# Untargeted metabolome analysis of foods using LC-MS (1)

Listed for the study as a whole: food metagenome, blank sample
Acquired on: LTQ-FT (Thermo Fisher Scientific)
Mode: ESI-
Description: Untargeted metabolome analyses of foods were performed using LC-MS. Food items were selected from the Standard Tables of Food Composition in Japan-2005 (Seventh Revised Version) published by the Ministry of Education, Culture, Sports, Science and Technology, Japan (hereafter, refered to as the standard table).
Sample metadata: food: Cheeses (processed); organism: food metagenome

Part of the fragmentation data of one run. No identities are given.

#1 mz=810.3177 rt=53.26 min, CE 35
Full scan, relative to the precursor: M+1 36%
strong (>30%): 730.3812 792.2409
medium (5-30%): 489.4802 712.2720
weak (<5%): 392.2880 636.5732 678.4277 723.5376 731.1538 732.3061 748.4173 774.2557 779.9973

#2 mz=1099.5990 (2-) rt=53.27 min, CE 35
strong (>30%): 1077.5835
medium (5-30%): 1055.6167
weak (<5%): 984.3616 995.1578 1009.4913 1019.6301 1028.6388 1037.6385 1068.9656 1070.1859 1076.5200 1997.6365 1999.0369

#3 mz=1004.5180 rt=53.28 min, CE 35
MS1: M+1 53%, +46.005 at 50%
strong (>30%): 438.4050 606.4315 607.3777 703.3573 836.5372 837.5157
medium (5-30%): 394.3509 397.3701 439.2984 452.4395 704.4641 986.6344 987.5820 988.5808

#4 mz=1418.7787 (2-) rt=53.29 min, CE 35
strong (>30%): 951.2764 1108.9340 1376.6254 1398.0125 1400.8518
medium (5-30%): 712.4540 734.4029 919.5110 944.3257 1321.6624 1338.6737 1374.0043 1724.8757 1971.7792

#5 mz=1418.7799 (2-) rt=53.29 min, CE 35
strong (>30%): 920.8975 1091.4928 1194.5809 1320.8092 1322.8232 1379.3014 1397.6079 1401.9498 1525.9718 1937.9495 1943.1682 1968.4465 1982.8444
medium (5-30%): 1321.4316

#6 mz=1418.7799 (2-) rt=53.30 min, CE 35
strong (>30%): 1990.4866
medium (5-30%): 578.3889 581.7138 1102.9185 1243.3645 1321.9313 1373.7230 1388.0706 1388.6885 1398.9954 1442.9023 1858.8849 1987.3479
weak (<5%): 1237.2759

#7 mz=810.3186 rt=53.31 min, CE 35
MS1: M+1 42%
strong (>30%): 730.4584 792.2379
medium (5-30%): 712.3574
weak (<5%): 489.4668 678.1892 748.4143 774.5192 789.0126

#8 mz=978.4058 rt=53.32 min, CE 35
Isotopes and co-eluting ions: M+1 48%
strong (>30%): 804.5286 805.5947 874.5069 898.4376 899.4811 960.3672 961.4406
medium (5-30%): 733.4920 786.4474 875.4574 880.3938 916.4321 917.5224
weak (<5%): 881.4180

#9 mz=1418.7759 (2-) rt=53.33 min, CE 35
strong (>30%): 1994.3264
medium (5-30%): 684.1365 705.6365 807.9420 896.7773 951.4937 978.5646 1091.6951 1202.4788 1331.5629 1374.6372 1375.8273 1936.1688 1962.0812

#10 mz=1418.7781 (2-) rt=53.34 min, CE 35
strong (>30%): 496.4149 651.3987 706.7832 791.7921 895.7933 1195.9595 1251.7847 1270.8418 1294.3374 1305.7473 1889.3600 1932.1942 1947.2848 1986.8606

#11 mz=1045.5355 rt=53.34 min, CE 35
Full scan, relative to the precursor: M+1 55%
strong (>30%): 1010.4801 1027.4915
medium (5-30%): 799.4692 930.5518 1028.4683
weak (<5%): 589.6356 984.8186

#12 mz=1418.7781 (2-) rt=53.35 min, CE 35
strong (>30%): 1091.9427 1192.5217 1205.7004 1264.4851 1294.8154 1376.2164
medium (5-30%): 439.5956 707.5798 847.5551 918.3317 1052.6512 1092.8977 1461.6095 1988.4086

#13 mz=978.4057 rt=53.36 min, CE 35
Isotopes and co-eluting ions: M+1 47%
strong (>30%): 804.4899 805.4519 874.4760 898.4662 899.4714 960.3825 961.3608
medium (5-30%): 733.4374 786.4874 875.5217 880.3839 916.4348
weak (<5%): 734.5328 917.5746

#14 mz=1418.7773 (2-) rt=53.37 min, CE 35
strong (>30%): 1980.1052
weak (<5%): 480.2674 848.6198 864.6345 1215.7561 1246.8593 1278.6356 1321.8391 1373.8541 1374.6089 1964.4034 1968.0392 1972.1295 1991.4398

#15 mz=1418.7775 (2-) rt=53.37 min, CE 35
strong (>30%): 587.3257 1104.2572 1141.4054 1401.8157 1752.9789
medium (5-30%): 725.1117 1160.9073 1250.8124 1262.7986 1402.6091 1689.5865 1902.9669 1983.1718 1985.0544

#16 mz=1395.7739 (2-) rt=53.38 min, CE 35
strong (>30%): 1232.8716 1375.0106 1965.7180
medium (5-30%): 816.4382 1161.5035 1203.5450 1223.8589 1281.6969 1282.3347 1337.5068 1378.8394 1458.8013 1569.8381 1570.8621

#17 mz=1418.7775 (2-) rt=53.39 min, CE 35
strong (>30%): 1993.1061
medium (5-30%): 1211.6530
weak (<5%): 511.1901 562.6124 568.6871 601.6257 685.5112 1051.8300 1052.7433 1091.8341 1320.3301 1321.5079 1373.8977 1970.4124

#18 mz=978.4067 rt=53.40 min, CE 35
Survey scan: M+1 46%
strong (>30%): 804.4714 805.5056 874.4697 898.4508 899.4695 960.3627 961.3950
medium (5-30%): 733.4770 786.4772 875.4774 880.4779 916.4739 917.4464
weak (<5%): 881.5490

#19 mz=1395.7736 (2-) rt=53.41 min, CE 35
strong (>30%): 1232.8745 1282.0143 1375.0581
medium (5-30%): 816.4512 1118.6516 1161.7502 1203.4890 1216.9995 1224.0576 1337.4254 1458.7869 1569.7562 1570.8256 1587.8634

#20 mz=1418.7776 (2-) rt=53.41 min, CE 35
strong (>30%): 1999.3231
medium (5-30%): 1973.0836
weak (<5%): 1240.2792 1305.7069 1376.2299 1398.3373 1968.9337

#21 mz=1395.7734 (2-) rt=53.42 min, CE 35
strong (>30%): 1233.0624 1282.4139 1375.4442
medium (5-30%): 816.5367 1161.6643 1203.4692 1224.2786 1225.0886 1233.7014 1338.1251 1374.8236 1459.8600 1570.0879 1570.9159

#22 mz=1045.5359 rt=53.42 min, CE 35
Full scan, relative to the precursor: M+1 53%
strong (>30%): 1027.5342
medium (5-30%): 799.5157 930.6536 1010.5347 1028.5907

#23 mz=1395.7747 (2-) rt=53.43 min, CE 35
strong (>30%): 1232.5823 1233.2288 1282.1108 1375.0403
medium (5-30%): 816.5267 1119.0391 1161.3560 1203.6560 1224.0061 1337.4088 1458.8701 1569.8746 1570.7822 1698.7542

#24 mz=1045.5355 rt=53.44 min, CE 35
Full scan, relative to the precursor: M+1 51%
strong (>30%): 1027.5527
medium (5-30%): 930.5878 1010.6150 1028.5310
weak (<5%): 799.6675

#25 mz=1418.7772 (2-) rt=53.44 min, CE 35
strong (>30%): 1093.7847 1148.8838 1258.5376 1297.6217 1366.8694 1379.1997 1384.5164 1390.8096 1399.2021 1401.7612 1402.5027 1715.9869 1992.1130
medium (5-30%): 1322.9816

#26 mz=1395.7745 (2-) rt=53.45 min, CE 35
strong (>30%): 1232.9548 1282.0013 1375.0828 1375.8398
medium (5-30%): 1161.5328 1203.5394 1217.4026 1224.1270 1224.8812 1233.8188 1337.5120 1458.8043 1569.7880 1570.8268

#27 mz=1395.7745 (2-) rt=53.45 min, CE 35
strong (>30%): 1232.6296 1374.8401
medium (5-30%): 816.5192 1161.1891 1203.5155 1216.7689 1223.6169 1224.2432 1281.6578 1337.2887 1378.1721 1458.9496 1569.8210 1587.8793

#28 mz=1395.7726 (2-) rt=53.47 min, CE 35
strong (>30%): 1161.4873 1232.9454 1282.0841 1375.1104 1375.8210
medium (5-30%): 816.4826 1203.5425 1223.9817 1224.9106 1233.7153 1337.6112 1569.8058 1570.7567 1587.9174

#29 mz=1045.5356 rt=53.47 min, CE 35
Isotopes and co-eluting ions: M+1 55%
strong (>30%): 1027.5662 1028.5637
medium (5-30%): 930.6687 931.7039 1010.4965 1011.5413 1029.5618
weak (<5%): 799.6556 800.6628

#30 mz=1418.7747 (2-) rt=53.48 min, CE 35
strong (>30%): 945.8408 1105.5071 1232.8450 1304.9224 1306.1078 1367.7458 1588.9371 1989.8126
medium (5-30%): 1110.7222 1124.4097 1146.8594 1401.4456 1944.5872 1966.9001

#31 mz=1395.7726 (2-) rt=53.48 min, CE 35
strong (>30%): 1203.6110 1223.9069 1232.6969 1281.8271 1374.8573 1569.9028
medium (5-30%): 816.4625 1118.7859 1161.1846 1216.7102 1337.2118 1378.2871 1458.9193 1587.8986

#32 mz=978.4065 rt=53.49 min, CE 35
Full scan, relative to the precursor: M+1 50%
strong (>30%): 805.5132 875.4809 899.5117 900.4533 961.3817 962.4550
medium (5-30%): 734.5239 787.4197 804.4877 806.4644 876.4684 881.4683 898.7607 917.5314

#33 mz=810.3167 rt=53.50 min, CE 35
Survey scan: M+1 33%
strong (>30%): 730.3535 792.1877
medium (5-30%): 489.4220 636.3411 706.4391 712.4629 748.3194
weak (<5%): 374.2575 392.3551 468.2765 774.4006

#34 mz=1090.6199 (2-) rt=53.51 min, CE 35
strong (>30%): 1046.6738 1068.6338
weak (<5%): 1047.5054 1072.5884

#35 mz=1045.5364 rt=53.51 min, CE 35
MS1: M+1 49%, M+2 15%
strong (>30%): 1027.6776 1028.5663
medium (5-30%): 931.5425 1010.7186 1011.5505 1029.5380
weak (<5%): 799.6824 800.6766 930.5741 941.7638

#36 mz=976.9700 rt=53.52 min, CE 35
strong (>30%): 892.7443 914.6204
medium (5-30%): 936.5770 958.6876
weak (<5%): 883.7995 905.3846 906.1260 937.9543

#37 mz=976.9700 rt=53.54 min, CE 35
strong (>30%): 892.7251 914.6186
medium (5-30%): 905.7675 936.5574 958.6629
weak (<5%): 883.8332 937.9625 945.5629

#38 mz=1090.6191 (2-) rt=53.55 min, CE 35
strong (>30%): 1046.5966 1068.5557
medium (5-30%): 1047.3020 1069.2063
weak (<5%): 354.4164 604.4133 963.9292 1001.6567 1048.1553 1072.8601 1809.9579

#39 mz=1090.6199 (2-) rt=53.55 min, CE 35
strong (>30%): 1046.6324 1068.5364
weak (<5%): 963.6447

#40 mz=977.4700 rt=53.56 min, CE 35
strong (>30%): 892.5455 893.1553 914.7346
medium (5-30%): 905.7861 915.5353 936.6086 958.7385
weak (<5%): 473.2925 883.8828 906.5898 937.5931 945.6235 946.6795 959.6179

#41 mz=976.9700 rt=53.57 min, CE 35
strong (>30%): 892.7597 914.6815
medium (5-30%): 936.6224 958.7458
weak (<5%): 884.1646 905.4649 906.1017 938.0043

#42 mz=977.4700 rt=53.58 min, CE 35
strong (>30%): 892.9028 915.0851
medium (5-30%): 893.5985 914.4019 936.8179 958.8134
weak (<5%): 883.9255 905.3986 906.1319 938.0695 945.8708 959.6194

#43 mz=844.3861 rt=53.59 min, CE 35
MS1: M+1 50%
strong (>30%): 374.2934 826.4012
medium (5-30%): 468.3054 471.4341 489.3817 562.4146 635.3780 679.2520 782.5710
weak (<5%): 243.1030 469.4464 597.2199 636.4064 733.3557

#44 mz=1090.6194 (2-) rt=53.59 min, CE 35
strong (>30%): 1046.6594 1068.6520
medium (5-30%): 941.5974 1028.6301 1072.6426 1972.0507 1982.7732
weak (<5%): 486.2315 605.6627 664.4390 735.0312 847.7358 1949.0568 1962.7228

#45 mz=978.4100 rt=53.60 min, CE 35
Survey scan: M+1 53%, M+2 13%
strong (>30%): 893.4664 898.4236 915.7176
medium (5-30%): 804.4927 874.5409 894.1848 906.4638 937.4309 959.5833 960.4385
weak (<5%): 733.3369 786.4501 880.3913 938.8079

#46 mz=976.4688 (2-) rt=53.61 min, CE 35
strong (>30%): 892.9684 914.8480
medium (5-30%): 893.6113 906.0497 915.4776 936.8284 937.6736 958.9287
weak (<5%): 753.0496 883.8935 959.6572

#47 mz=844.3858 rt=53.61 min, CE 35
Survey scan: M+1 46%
strong (>30%): 374.2394 826.4557
medium (5-30%): 243.2230 468.3784 489.3366 635.4808 679.4047 782.4700
weak (<5%): 310.2737 450.3359 469.3564 471.4130 636.5670 800.5425

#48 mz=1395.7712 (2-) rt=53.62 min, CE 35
strong (>30%): 1161.2080 1223.9209 1232.6339 1281.6995 1374.7349 1569.8466
medium (5-30%): 816.6063 1118.6012 1203.6377 1216.6697 1225.2146 1337.2427 1458.9028 1587.8735

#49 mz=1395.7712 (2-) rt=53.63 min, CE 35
strong (>30%): 1233.1816 1233.7970 1375.4844
medium (5-30%): 1161.6364 1203.6104 1204.6599 1217.4146 1282.0499 1282.7654 1337.9426 1376.4454 1379.0010 1570.8911 1571.8787

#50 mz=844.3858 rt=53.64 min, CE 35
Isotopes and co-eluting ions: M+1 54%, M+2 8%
strong (>30%): 374.2061 826.3947
medium (5-30%): 468.2747 489.3580 635.4480 679.4174 782.5042
weak (<5%): 243.2227 310.2535 469.3958 471.4946 636.3233 715.4362 800.1647

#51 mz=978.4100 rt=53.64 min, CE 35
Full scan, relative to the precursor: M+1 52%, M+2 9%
strong (>30%): 893.4589 894.2231 898.4445 915.6030 960.2808
medium (5-30%): 804.5362 874.4679 916.5526 937.2955 938.1083 959.4915
weak (<5%): 733.4784 880.4164 906.6281

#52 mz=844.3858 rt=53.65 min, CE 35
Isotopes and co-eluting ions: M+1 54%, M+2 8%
strong (>30%): 374.2285 826.4011 827.4930
medium (5-30%): 375.3446 468.2936 469.3090 471.3796 489.3084 635.4126 636.3658 679.3375 680.4517 782.5339
weak (<5%): 243.2445

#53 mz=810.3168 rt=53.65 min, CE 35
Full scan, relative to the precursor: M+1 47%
strong (>30%): 730.3965 731.3920 792.2912
medium (5-30%): 489.2724 636.3931 637.3867 706.3636 707.4895 712.3433 748.3499 793.3601
weak (<5%): 374.3151 392.2816 713.4385

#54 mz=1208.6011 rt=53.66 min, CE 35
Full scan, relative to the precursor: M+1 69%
strong (>30%): 1190.5317
medium (5-30%): 1093.6052 1173.5602 1191.6382
weak (<5%): 962.6696

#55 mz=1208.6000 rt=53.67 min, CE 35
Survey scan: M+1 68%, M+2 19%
strong (>30%): 1190.5574
medium (5-30%): 1093.5917 1173.5599 1191.5259
weak (<5%): 624.5366 800.5674 962.5880 1027.4558

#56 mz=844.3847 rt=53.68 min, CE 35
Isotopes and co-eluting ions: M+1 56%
strong (>30%): 374.2518 489.2913 826.3908 827.3703
medium (5-30%): 243.1671 375.2215 468.2990 469.2462 490.4177 635.3771 636.5180 679.3420 680.4052 782.4296

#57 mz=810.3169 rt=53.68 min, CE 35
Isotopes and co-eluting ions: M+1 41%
strong (>30%): 636.3807 730.3441 731.4007 792.2678
medium (5-30%): 489.3174 637.4931 706.3498 707.3661 748.3847 793.2573
weak (<5%): 490.3781 712.3868 713.4052 774.2056

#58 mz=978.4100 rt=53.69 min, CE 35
strong (>30%): 893.6901 915.4332
medium (5-30%): 804.4701 874.4877 894.6779 898.4085 916.1986 937.6002 959.6514 960.3668
weak (<5%): 733.4974 906.6960 938.6343 946.5596

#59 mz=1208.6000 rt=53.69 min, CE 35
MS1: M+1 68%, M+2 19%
strong (>30%): 1174.6809 1190.5780 1191.5847
medium (5-30%): 1093.5244 1094.6587 1173.5605 1192.5171
weak (<5%): 752.5686 800.5359 801.4204 962.6862 963.5659 1186.5901

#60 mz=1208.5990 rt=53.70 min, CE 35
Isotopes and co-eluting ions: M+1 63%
strong (>30%): 1190.5477
medium (5-30%): 1093.6782 1173.5840 1191.6259
weak (<5%): 752.4914 962.6354
